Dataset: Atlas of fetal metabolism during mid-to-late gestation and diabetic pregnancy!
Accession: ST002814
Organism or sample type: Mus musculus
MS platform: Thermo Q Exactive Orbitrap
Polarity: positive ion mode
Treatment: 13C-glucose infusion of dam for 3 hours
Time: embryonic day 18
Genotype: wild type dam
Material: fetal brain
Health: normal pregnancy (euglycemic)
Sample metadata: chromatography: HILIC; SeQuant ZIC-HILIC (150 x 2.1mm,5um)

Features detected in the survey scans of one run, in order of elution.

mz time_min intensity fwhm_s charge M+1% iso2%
231.0967 8.45 9.0e5 19 1 11 -
423.0772 8.45 4.9e5 13 - - -
395.1076 8.45 3.4e5 16 1 11 -
184.0048 8.45 2.8e5 19 - - -
184.0986 8.45 2.7e5 22 - - -
325.0418 8.45 2.6e5 19 1 11 -
212.0426 8.51 8.8e6 16 1 4 1
608.0865 8.51 1.6e6 19 1 23 11
625.1130 8.51 6.5e5 19 1 23 10
423.1292 8.51 3.7e5 16 - - -
204.0859 8.51 3.1e5 19 1 13 -
191.0656 8.51 2.8e5 19 - - -
192.0318 8.56 1.3e6 22 1 17 11
353.0606 8.56 8.6e5 16 1 6 -
195.0419 8.56 4.0e5 22 - - -
428.0350 8.61 3.3e6 22 1 12 4
569.0536 8.66 3.7e5 22 1 18 -
142.0704 8.66 2.3e5 12 - - -
142.0259 8.72 3.0e7 22 1 0 1
143.0293 8.72 7.0e5 25 - - -
325.0910 8.72 4.3e5 25 1 8 -
283.0443 8.77 4.7e6 22 1 4 2
424.0628 8.77 1.9e6 22 1 8 3
353.1127 8.77 1.3e6 31 1 10 4
565.0815 8.77 7.7e5 19 1 10 4
706.1001 8.77 4.1e5 19 1 14 -
164.0077 8.77 2.9e5 47 - - -
110.0713 8.77 2.3e5 68 1 8 -
156.0763 8.82 7.0e6 47 1 7 -
276.1544 8.87 2.2e5 19 1 16 -
223.0739 8.93 1.0e6 22 1 8 5
268.1016 8.98 4.1e5 22 1 12 -
338.0749 8.98 3.7e5 19 1 10 -
212.0902 8.98 2.9e5 53 - - -
308.0898 9.08 7.4e6 34 1 11 4
324.0577 9.08 3.3e5 22 1 10 -
588.0845 9.08 2.3e5 15 1 15 -
212.0943 9.13 2.6e7 139 1 7 5
203.0520 9.13 1.0e7 18 1 7 1
198.0967 9.13 3.3e6 18 1 7 1
244.0783 9.13 3.1e6 18 1 8 1
171.1123 9.13 2.0e6 40 1 8 -
447.0658 9.13 1.7e6 18 1 14 3
104.0707 9.13 1.6e6 85 - - -
383.1144 9.13 1.2e6 18 1 13 3
120.0654 9.13 4.3e5 22 - - -
219.0258 9.13 4.2e5 18 1 7 6
279.0465 9.13 4.1e5 12 - - -
194.0840 9.18 5.6e5 625 - - -
126.1024 9.23 1.1e6 31 1 7 -
191.0657 9.23 6.1e5 19 1 9 -
261.0360 9.23 3.5e5 19 1 21 13
291.1287 9.39 3.8e5 16 - - -
584.0866 9.44 5.7e5 19 1 53 -
405.0078 9.44 3.7e5 25 1 10 -
587.0965 9.44 2.4e5 19 1 52 -
586.0931 9.44 2.4e5 19 - - -
205.1541 9.49 8.2e5 25 1 10 -
422.0343 9.60 5.2e5 25 1 12 5
364.0637 9.60 2.5e5 19 1 14 -
508.0013 9.65 4.3e6 22 1 13 4
570.9969 9.65 1.1e6 22 1 26 15
529.9681 9.65 4.7e5 22 1 30 18
525.0277 9.65 3.0e5 22 1 13 -
243.0732 9.70 7.5e5 35 - - -
278.0625 9.70 6.1e5 19 1 20 12
242.6411 9.70 5.1e5 19 2 22 -
261.0361 9.70 3.9e5 19 1 16 11
118.0862 9.76 9.1e5 259 - - -
375.1131 9.76 2.2e5 19 1 17 -
175.1437 9.81 3.1e6 25 1 8 -
131.1176 9.86 2.3e5 25 1 18 -
305.0966 9.92 2.4e7 16 1 13 3
148.0600 9.92 2.0e6 16 1 7 -
408.1597 9.92 1.7e6 19 1 17 4
609.1863 9.92 1.1e6 16 1 26 8
626.2129 9.92 5.2e5 16 1 24 -
287.0864 9.92 2.8e5 16 1 13 -
516.1839 9.92 2.3e5 16 1 21 -
631.1682 9.97 4.1e6 16 1 27 9
327.0786 9.97 2.3e6 22 1 12 2
475.2017 9.97 4.9e5 19 1 21 6
239.1381 9.97 4.3e5 601 1 14 -
336.1388 9.97 2.8e5 19 1 14 -
404.0239 9.97 2.5e5 19 1 8 -
647.1423 9.97 2.3e5 16 1 28 14
70.1293 9.97 2.2e5 13 - - -
366.1493 10.08 5.4e5 19 1 13 3
343.0525 10.08 4.7e5 25 1 13 8
538.1659 10.08 4.0e5 25 1 22 -
147.1124 10.13 2.4e5 19 1 8 -
613.1571 10.18 6.3e6 19 1 28 10
307.0821 10.18 1.6e6 16 2 27 -
635.1395 10.18 4.6e5 23 1 27 9
104.1071 10.23 3.4e6 9 - - -
132.0764 10.23 5.7e5 22 - - -
203.1497 10.34 2.3e6 23 1 8 -
273.1468 10.34 2.5e5 26 1 9 5
263.0863 10.39 3.0e5 16 1 11 -
104.1071 10.45 1.1e7 24 1 0 -
105.1104 10.45 6.1e5 27 1 2 -
502.0005 10.68 4.9e5 24 1 12 5
444.0298 10.68 3.0e5 24 1 11 4
215.0154 10.80 4.0e5 21 - - -
189.1592 11.02 6.6e6 24 1 10 -
191.1384 11.08 5.4e5 24 1 9 -
133.0968 11.19 3.3e6 28 1 9 4
116.0706 11.19 7.9e5 28 1 8 4
115.0866 11.19 2.7e5 28 1 8 3
189.1341 11.66 4.7e5 28 1 7 -
161.1280 11.72 3.3e6 25 1 7 -
156.0763 12.19 2.4e5 46 - - -
234.0763 12.24 5.8e5 107 1 7 -
191.0761 12.30 2.4e5 17 - - -
169.0942 12.35 1.1e6 17 - - -
293.2171 12.35 1.0e6 16 1 13 -
147.1123 12.40 3.8e7 29 1 7 -
358.1991 12.40 2.8e6 23 1 14 4
130.0860 12.46 2.3e6 29 1 7 1
104.0707 12.46 7.6e5 13 - - -
148.1094 12.46 2.8e5 26 1 6 -
147.0926 12.46 2.7e5 23 1 9 -
147.1185 12.46 2.4e5 26 - - -
191.1020 12.46 2.3e5 23 1 7 -
147.1606 12.46 2.3e5 23 1 7 -
147.1329 12.52 2.5e5 26 1 6 -
147.1067 12.52 2.3e5 33 - - -
322.0756 12.57 1.6e7 20 1 12 3
468.1807 12.57 5.6e6 20 1 19 4
304.0651 12.57 5.8e5 20 1 13 -
660.1707 12.57 4.9e5 16 1 25 7
789.2493 12.57 3.3e5 20 1 32 10
339.1020 12.57 3.2e5 20 1 13 -
344.0574 12.62 1.6e6 30 1 14 3
665.1262 12.62 9.4e5 23 1 27 8
104.0707 12.62 8.9e5 222 - - -
118.0862 12.62 8.2e5 616 - - -
425.1385 12.62 2.9e5 20 1 19 -
360.0312 12.62 2.7e5 23 1 12 7
246.1804 12.67 3.8e6 26 1 12 1
555.1447 12.67 3.2e5 23 1 21 -
386.2052 12.95 3.3e5 23 1 15 3
175.1184 13.01 2.2e7 30 1 8 1
176.1160 13.01 3.0e5 34 1 10 -
197.1003 13.06 2.8e5 23 1 9 2
137.0706 13.29 2.6e5 27 1 9 -
189.1341 13.57 3.1e6 24 1 8 -
257.9318 13.92 2.9e5 28 - - -
158.1647 18.11 3.2e5 72 1 8 -
318.8987 18.33 3.0e5 34 1 3 2
128.9531 18.39 3.7e6 24 1 1 1
168.9454 18.39 1.8e6 27 1 1 1
234.9169 18.39 7.0e5 34 1 2 1
296.9168 18.39 4.0e5 34 1 3 -
274.9090 18.39 3.4e5 34 1 3 2
106.9716 18.39 2.5e5 27 - - -
274.9349 18.39 2.2e5 24 1 4 -
184.9193 18.62 5.1e5 20 - - -
144.9269 18.68 2.1e6 24 1 1 8
94.9297 18.68 4.2e5 10 - - -
200.8931 18.73 4.4e5 31 - - -
78.9560 18.79 6.0e5 38 - - -
96.9278 18.79 4.2e5 14 - - -
160.9008 18.90 4.2e6 31 1 1 15
298.8122 18.90 3.9e5 27 1 2 30
176.8747 18.96 7.9e6 24 1 1 23
94.9298 18.96 3.7e6 28 - - -
138.9190 18.96 9.4e5 28 1 1 15
276.8304 18.96 7.1e5 24 1 2 29
216.8670 18.96 7.0e5 27 1 1 21
96.9278 18.96 5.8e5 21 - - -
232.8408 18.96 4.0e5 24 - - -
338.8305 18.96 4.0e5 24 1 4 30
260.8565 18.96 3.7e5 27 1 3 22
376.7862 18.96 3.0e5 24 1 5 34
314.7860 18.96 2.8e5 24 - - -
238.8747 18.96 2.4e5 24 - - -
360.8122 18.96 2.4e5 27 - - -
250.0500 19.02 2.0e6 72 1 7 8
144.9270 20.11 2.3e5 39 - - -
212.0942 22.88 1.1e7 217 1 8 5
313.1420 22.88 7.5e5 20 1 20 2
228.1950 22.88 7.4e5 27 1 14 -
276.1947 22.88 5.1e5 20 1 19 -
279.1579 22.88 3.0e5 20 1 18 -
338.3402 22.99 2.3e5 20 1 24 -
237.1952 22.99 2.2e5 23 1 14 -
202.1795 23.11 5.6e5 44 1 11 -
274.2728 23.16 3.2e5 21 1 16 -
246.2418 23.16 2.2e5 17 1 15 -
